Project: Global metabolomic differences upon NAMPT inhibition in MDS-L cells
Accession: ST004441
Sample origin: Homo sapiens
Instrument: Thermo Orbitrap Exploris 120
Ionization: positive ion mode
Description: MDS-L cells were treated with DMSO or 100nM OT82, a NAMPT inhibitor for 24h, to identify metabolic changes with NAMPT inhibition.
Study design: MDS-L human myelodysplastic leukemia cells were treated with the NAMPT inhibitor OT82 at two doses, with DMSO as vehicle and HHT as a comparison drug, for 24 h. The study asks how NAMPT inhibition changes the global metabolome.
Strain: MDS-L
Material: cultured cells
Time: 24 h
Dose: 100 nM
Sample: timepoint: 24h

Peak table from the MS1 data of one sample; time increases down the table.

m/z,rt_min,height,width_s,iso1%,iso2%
191.040,0.67,1.7e5,2,-,-
712.583,0.67,1.7e5,3,-,-
660.614,0.67,1.6e5,3,-,-
694.594,0.67,1.3e5,2,-,-
602.655,0.67,1.1e5,4,-,-
311.983,0.68,1.6e5,1,-,-
590.657,0.68,1.1e5,3,-,-
496.739,0.68,3.2e5,7,-,-
462.759,0.68,3.0e5,5,-,-
323.012,0.68,2.1e5,2,-,-
534.695,0.68,1.5e5,6,-,-
614.635,0.68,1.5e5,5,-,-
185.990,0.68,1.2e5,3,-,-
142.026,0.68,8.4e4,6,-,-
540.703,0.69,4.2e5,5,-,-
123.055,0.69,3.6e5,2,-,-
520.718,0.69,3.4e5,7,-,-
416.780,0.69,3.3e5,5,-,-
158.154,0.69,3.1e5,3,-,-
494.742,0.69,2.9e5,7,-,-
474.739,0.69,2.4e5,3,-,-
316.212,0.69,2.3e5,1,-,-
380.821,0.69,2.2e5,4,-,-
242.100,0.69,1.7e5,1,-,-
498.718,0.69,1.7e5,5,-,-
366.826,0.69,1.6e5,5,-,-
640.677,0.69,1.2e5,4,-,-
594.651,0.69,1.1e5,4,-,-
440.759,0.69,1.0e5,2,-,-
452.757,0.69,9.6e4,4,-,-
422.788,0.69,4.6e5,6,-,-
438.780,0.69,4.5e5,6,-,-
244.896,0.69,4.3e5,2,-,-
124.938,0.69,3.9e5,4,-,-
498.783,0.69,3.8e5,2,-,-
268.894,0.69,3.7e5,4,-,-
336.840,0.69,3.6e5,4,-,-
574.682,0.69,3.5e5,8,-,-
522.762,0.69,3.3e5,3,-,-
578.724,0.69,3.2e5,4,-,-
484.789,0.69,3.1e5,3,-,-
424.785,0.69,2.8e5,5,-,-
662.706,0.69,2.8e5,2,-,-
440.824,0.69,2.8e5,3,-,-
638.679,0.69,2.6e5,4,-,-
560.783,0.69,2.6e5,3,-,-
418.777,0.69,2.5e5,3,-,-
500.780,0.69,2.4e5,3,-,-
159.031,0.69,2.4e5,1,-,-
166.934,0.69,2.4e5,6,-,-
660.662,0.69,2.4e5,6,-,-
360.819,0.69,2.3e5,4,-,-
275.110,0.69,2.3e5,1,-,-
148.043,0.69,2.3e5,1,-,-
636.683,0.69,2.1e5,4,-,-
426.830,0.69,2.0e5,2,-,-
478.780,0.69,2.0e5,2,-,-
484.741,0.69,1.9e5,5,-,-
440.777,0.69,1.8e5,5,-,-
349.183,0.69,1.8e5,2,-,-
264.911,0.69,1.7e5,3,-,-
718.620,0.69,1.7e5,6,-,-
716.623,0.69,1.6e5,4,-,-
556.742,0.69,1.5e5,4,-,-
722.662,0.69,1.5e5,2,-,-
536.739,0.69,1.5e5,2,-,-
380.804,0.69,1.3e5,3,-,-
662.659,0.69,1.3e5,6,-,-
438.762,0.69,1.2e5,5,-,-
454.754,0.69,1.2e5,3,-,-
776.579,0.69,1.1e5,5,-,-
442.821,0.69,8.6e4,2,-,-
478.733,0.69,8.5e4,4,-,-
300.863,0.70,4.2e5,3,-,-
398.840,0.70,3.9e5,2,-,-
378.824,0.70,3.6e5,4,-,-
582.766,0.70,3.5e5,2,-,-
524.807,0.70,3.5e5,2,-,-
80.021,0.70,3.5e5,3,-,-
480.843,0.70,3.4e5,2,-,-
220.118,0.70,3.1e5,2,-,-
600.706,0.70,2.8e5,3,-,-
420.822,0.70,2.7e5,2,-,-
464.803,0.70,2.6e5,2,-,-
602.703,0.70,2.5e5,4,-,-
360.884,0.70,2.5e5,2,-,-
658.665,0.70,2.4e5,5,-,-
640.724,0.70,2.0e5,3,-,-
100.989,0.70,1.8e5,3,-,-
664.703,0.70,1.7e5,3,-,-
116.995,0.70,1.4e5,4,-,-
724.707,0.70,1.4e5,2,-,-
195.003,0.70,1.3e5,3,-,-
594.698,0.70,1.1e5,3,-,-
518.799,0.70,1.1e5,2,-,-
174.128,0.70,9.1e4,66,-,-
580.721,0.70,3.1e5,3,-,-
140.011,0.70,3.1e5,4,-,-
622.784,0.70,3.0e5,1,-,-
542.747,0.70,2.8e5,4,-,-
306.871,0.70,2.3e5,4,-,-
84.045,0.70,1.8e5,25,-,-
600.802,0.70,1.8e5,1,-,-
604.748,0.70,1.4e5,2,-,-
126.055,0.70,1.4e5,66,-,-
114.055,0.70,9.3e4,4,-,-
558.739,0.71,1.9e5,3,-,-
584.762,0.71,1.0e5,2,-,-
786.707,0.71,7.7e4,1,-,-
114.091,0.71,7.6e4,2,-,-
764.725,0.71,7.4e4,1,-,-
82.537,0.71,6.4e4,4,-,-
540.781,0.71,6.3e4,1,-,-
394.798,0.71,6.2e4,1,-,-
171.149,0.71,2.4e5,66,-,-
582.718,0.71,8.1e4,4,-,-
730.553,0.71,5.6e4,5,-,-
696.639,0.71,5.6e4,5,-,-
632.641,0.71,9.9e4,5,-,-
622.688,0.71,6.4e4,1,-,-
448.716,0.71,6.0e4,5,-,-
318.803,0.71,6.0e4,3,-,-
199.180,0.72,6.9e4,21,-,-
612.609,0.72,5.8e4,3,-,-
846.487,0.72,4.6e4,1,-,-
380.696,0.73,7.1e4,5,-,-
608.567,0.73,2.7e5,4,-,-
810.512,0.73,8.1e4,4,-,-
608.615,0.73,7.4e4,5,-,-
602.576,0.73,6.7e4,4,-,-
498.684,0.73,6.5e4,4,-,-
320.771,0.73,6.2e4,3,-,-
732.550,0.73,6.2e4,3,-,-
418.730,0.73,5.2e4,4,-,-
864.428,0.73,5.1e4,2,-,-
668.523,0.74,9.5e4,4,-,-
844.443,0.74,9.2e4,4,-,-
562.588,0.74,9.0e4,4,-,-
724.484,0.74,9.0e4,4,-,-
566.582,0.74,8.6e4,4,-,-
704.529,0.74,8.0e4,4,-,-
906.444,0.74,7.4e4,4,-,-
610.612,0.74,7.2e4,3,-,-
764.485,0.74,6.9e4,1,-,-
442.649,0.74,6.9e4,4,-,-
586.615,0.74,6.7e4,4,-,-
812.508,0.74,6.6e4,4,-,-
83.061,0.74,6.6e4,7,-,-
752.505,0.74,6.4e4,4,-,-
334.748,0.74,6.3e4,4,-,-
902.449,0.74,6.3e4,3,-,-
928.426,0.74,5.3e4,2,-,-
526.632,0.74,5.1e4,4,-,-
462.712,0.74,5.1e4,4,-,-
606.619,0.74,4.9e4,3,-,-
690.600,0.74,4.5e4,3,-,-
486.659,0.74,2.4e5,4,-,-
552.605,0.74,1.5e5,3,-,-
564.585,0.74,1.4e5,4,-,-
842.446,0.74,1.0e5,4,-,-
784.440,0.74,9.7e4,3,-,-
866.425,0.74,7.7e4,4,-,-
786.485,0.74,7.1e4,3,-,-
708.523,0.74,6.8e4,4,-,-
452.709,0.74,6.7e4,4,-,-
680.502,0.74,6.2e4,3,-,-
752.552,0.74,5.9e4,5,-,-
500.681,0.74,5.4e4,3,-,-
626.538,0.74,5.2e4,3,-,-
306.823,0.74,4.7e4,3,-,-
662.531,0.75,1.1e5,3,-,-
646.571,0.75,1.1e5,3,-,-
544.617,0.75,1.0e5,4,-,-
846.440,0.75,7.7e4,4,-,-
158.096,0.75,7.3e4,4,-,-
672.594,0.75,7.2e4,5,-,-
722.487,0.75,7.1e4,3,-,-
390.757,0.75,6.8e4,4,-,-
746.514,0.75,6.7e4,4,-,-
682.499,0.75,6.5e4,2,-,-
620.547,0.75,6.5e4,3,-,-
612.561,0.75,5.9e4,4,-,-
202.856,0.75,5.3e4,4,-,-
650.612,0.75,5.2e4,5,-,-
652.561,0.75,4.0e4,3,-,-
548.611,0.75,3.8e5,4,-,-
550.609,0.75,2.8e5,4,-,-
666.526,0.75,1.8e5,4,-,-
610.564,0.75,1.6e5,4,-,-
382.693,0.75,1.1e5,4,-,-
706.526,0.75,1.1e5,5,-,-
438.732,0.75,1.0e5,5,-,-
622.544,0.75,9.9e4,4,-,-
440.652,0.75,7.8e4,4,-,-
784.488,0.75,7.4e4,4,-,-
840.449,0.75,6.5e4,3,-,-
670.520,0.75,6.3e4,3,-,-
498.611,0.75,5.4e4,3,-,-
558.640,0.75,5.2e4,2,-,-
410.714,0.75,5.2e4,4,-,-
868.422,0.75,4.9e4,3,-,-
644.573,0.75,3.7e4,2,-,-
606.570,0.75,3.0e5,4,-,-
546.614,0.75,2.9e5,4,-,-
268.821,0.75,1.9e5,9,-,-
508.624,0.75,1.2e5,4,-,-
782.443,0.75,1.1e5,3,-,-
322.738,0.75,8.8e4,5,-,-
175.090,0.75,8.2e4,63,-,-
686.558,0.75,7.0e4,4,-,-
554.602,0.75,6.7e4,3,-,-
726.481,0.75,6.1e4,2,-,-
500.608,0.75,5.8e4,4,-,-
524.635,0.75,5.6e4,5,-,-
786.437,0.75,5.3e4,2,-,-
778.449,0.75,5.2e4,2,-,-
468.673,0.75,5.2e4,4,-,-
552.654,0.75,5.2e4,5,-,-
782.491,0.75,5.1e4,2,-,-
684.496,0.75,4.5e4,2,-,-
766.482,0.75,4.4e4,2,-,-
98.920,0.75,4.3e4,2,-,-
438.656,0.75,4.2e4,2,-,-
486.786,0.75,3.8e4,2,-,-
604.573,0.76,1.9e5,4,-,-
270.818,0.76,1.2e5,8,-,-
624.541,0.76,9.0e4,4,-,-
99.014,0.76,8.3e4,4,-,-
510.621,0.76,7.0e4,3,-,-
502.633,0.76,7.0e4,4,-,-
88.076,0.76,6.8e4,64,-,-
268.773,0.76,6.0e4,3,-,-
290.803,0.76,1.7e5,7,-,-
324.735,0.76,1.5e5,4,-,-
780.446,0.76,1.2e5,4,-,-
408.717,0.76,1.0e5,5,-,-
406.720,0.76,9.7e4,5,-,-
384.691,0.76,9.0e4,4,-,-
208.818,0.76,7.9e4,5,-,-
464.679,0.76,7.1e4,4,-,-
668.572,0.76,5.4e4,2,-,-
191.040,0.76,5.2e4,3,-,-
386.688,0.76,5.0e4,3,-,-
490.702,0.76,4.9e4,4,-,-
496.644,0.76,4.1e4,4,-,-
328.729,0.76,4.1e4,3,-,-
348.761,0.77,1.1e5,6,-,-
326.732,0.77,9.9e4,4,-,-
266.776,0.77,9.3e4,4,-,-
466.676,0.77,8.8e4,5,-,-
206.820,0.77,6.8e4,5,-,-
264.779,0.77,6.6e4,4,-,-
558.567,0.77,5.3e4,2,-,-
185.115,0.77,4.6e4,2,-,-
350.758,0.77,1.0e5,5,-,-
444.647,0.77,4.5e4,3,-,-
292.800,0.78,1.1e5,6,-,-
129.055,0.78,5.6e4,6,-,-
81.026,0.78,4.4e4,6,-,-
604.748,0.78,4.1e4,1,-,-
720.665,0.78,5.7e4,2,-,-
214.006,0.78,4.5e4,3,-,-
702.724,0.79,6.4e4,2,-,-
724.706,0.79,5.8e4,1,-,-
354.800,0.79,3.9e4,1,-,-
502.825,0.79,4.0e5,2,-,-
622.784,0.79,2.2e5,1,-,-
352.803,0.79,1.4e5,6,-,-
644.766,0.79,9.8e4,2,-,-
518.799,0.79,6.1e4,2,-,-
260.870,0.79,3.5e4,1,-,-
131.162,0.79,3.0e4,6,-,-
480.843,0.80,3.1e5,2,-,-
360.884,0.80,2.8e5,2,-,-
600.802,0.80,2.4e5,2,-,-
100.989,0.80,1.8e5,2,-,-
742.743,0.80,9.8e4,1,-,-
323.012,0.80,8.8e4,2,-,-
414.803,0.80,8.2e4,5,-,-
698.779,0.80,7.3e4,1,-,-
187.126,0.80,6.3e4,46,-,-
720.761,0.80,5.8e4,2,-,-
496.817,0.80,4.5e4,1,-,-
616.776,0.80,3.9e4,2,-,-
638.758,0.80,3.3e4,1,-,-
144.982,0.80,3.2e5,2,-,-
352.055,0.80,2.2e5,1,-,-
458.861,0.80,1.8e5,2,-,-
338.902,0.80,1.1e5,2,-,-
578.820,0.80,8.0e4,1,-,-
173.021,0.80,5.4e4,2,-,-
472.014,0.80,5.3e4,1,-,-
676.797,0.80,4.8e4,1,-,-
556.838,0.80,4.3e4,1,-,-
202.180,0.80,4.0e4,2,-,-
376.858,0.80,3.5e4,1,-,-
256.899,0.80,3.3e4,2,-,-
370.839,0.80,2.5e5,4,-,-
348.857,0.80,1.4e5,4,-,-
307.083,0.80,1.4e5,2,-,-
146.980,0.80,1.4e5,2,-,-
450.032,0.80,1.2e5,1,-,-
490.798,0.80,1.0e5,3,-,-
139.054,0.80,6.8e4,5,-,-
476.322,0.80,5.2e4,1,-,-
468.816,0.80,4.9e4,2,-,-
152.071,0.80,4.1e4,3,-,-
588.775,0.80,3.5e4,2,-,-
182.081,0.81,3.0e5,2,11,-
150.058,0.81,2.1e5,1,-,-
148.043,0.81,1.7e5,1,-,-
176.055,0.81,1.2e5,1,-,-
198.037,0.81,6.2e4,1,-,-
268.891,0.81,5.9e4,12,-,-
610.757,0.81,5.7e4,3,-,-
293.907,0.81,5.3e4,8,-,-
165.055,0.81,4.9e4,2,-,-
158.045,0.81,4.7e4,1,-,-
332.934,0.81,4.3e4,6,-,-
289.912,0.81,3.6e4,10,-,-
752.698,0.81,3.6e4,3,-,-
154.086,0.81,3.4e4,15,-,-
82.020,0.81,3.2e4,2,-,-
220.019,0.81,3.1e4,1,-,-
251.889,0.81,2.6e5,5,-,-
392.821,0.81,2.2e5,4,-,-
272.862,0.81,2.1e5,5,-,-
313.889,0.81,1.4e5,4,-,-
512.780,0.81,1.2e5,4,-,-
253.886,0.81,8.2e4,4,-,-
632.739,0.81,5.6e4,3,-,-
332.818,0.81,4.9e4,4,-,-
220.118,0.81,4.8e4,3,-,-
275.935,0.81,4.6e4,7,-,-
166.053,0.81,4.4e4,2,-,-
397.798,0.81,3.8e4,2,-,-
227.911,0.81,3.7e4,4,-,-
109.022,0.81,3.7e4,2,-,-
209.944,0.81,3.3e4,2,-,-
411.866,0.81,3.2e4,4,-,-
130.050,0.82,3.8e5,2,6,-
330.821,0.82,1.8e5,5,-,-
133.927,0.82,1.1e5,12,-,-
170.961,0.82,1.1e5,9,-,-
178.949,0.82,3.4e4,12,-,-
151.937,0.82,1.1e5,11,-,-
189.888,0.82,5.8e4,3,-,-
534.762,0.82,4.8e4,4,-,-
290.873,0.82,3.8e4,6,-,-
149.940,0.83,3.2e5,13,-,-
231.904,0.83,1.8e5,8,-,-
176.952,0.83,5.8e4,6,-,-
270.933,0.83,5.5e4,5,-,-
173.957,0.83,4.6e4,9,-,-
213.983,0.83,4.6e4,5,-,-
250.880,0.83,4.6e4,12,-,-
171.959,0.83,3.0e4,13,-,-
163.956,0.83,4.9e4,6,-,-
131.930,0.84,3.8e5,15,4,9
201.927,0.84,2.4e5,12,-,-
146.165,0.84,9.1e4,3,-,-
200.930,0.84,4.5e4,12,-,-
109.022,0.84,6.9e4,2,-,-
176.953,0.85,4.9e4,9,-,-
218.984,0.85,7.8e4,13,-,-
228.899,0.85,6.1e4,7,-,-
169.006,0.85,4.6e4,9,-,-
266.885,0.85,3.3e4,9,-,-
189.972,0.85,3.0e4,14,-,-
134.039,0.85,4.0e4,7,-,-
225.956,0.85,3.9e4,7,-,-
203.007,0.85,3.7e4,14,-,-
224.948,0.86,2.7e5,9,-,-
182.029,0.86,1.0e5,8,-,-
253.402,0.86,5.3e4,4,-,-
246.909,0.86,3.8e4,9,-,-
127.979,0.86,1.6e5,10,-,-
117.006,0.86,7.4e4,5,-,-
190.967,0.86,3.8e4,8,-,-
290.899,0.86,3.7e4,3,-,-
145.990,0.87,9.7e4,8,-,-
158.998,0.87,3.7e4,5,-,-
119.029,0.87,3.5e4,4,-,-
360.829,0.87,5.8e4,27,-,-
96.515,0.87,3.5e4,6,-,-
109.022,0.88,1.1e5,2,-,-
428.037,0.88,5.7e4,31,-,-
194.938,0.88,3.6e4,11,-,-
195.968,0.88,1.6e5,15,-,-
264.910,0.88,8.6e4,7,-,-
175.954,0.88,6.8e4,11,-,-
129.055,0.88,4.8e4,6,-,-
232.961,0.88,4.1e4,17,-,-
173.985,0.88,3.7e4,13,-,-
459.988,0.88,3.2e4,2,-,-
236.957,0.89,2.0e5,18,-,-
330.073,0.89,1.3e5,2,-,-
140.996,0.89,8.0e4,19,-,-
168.983,0.89,7.1e4,9,-,-
213.941,0.89,7.0e4,15,-,-
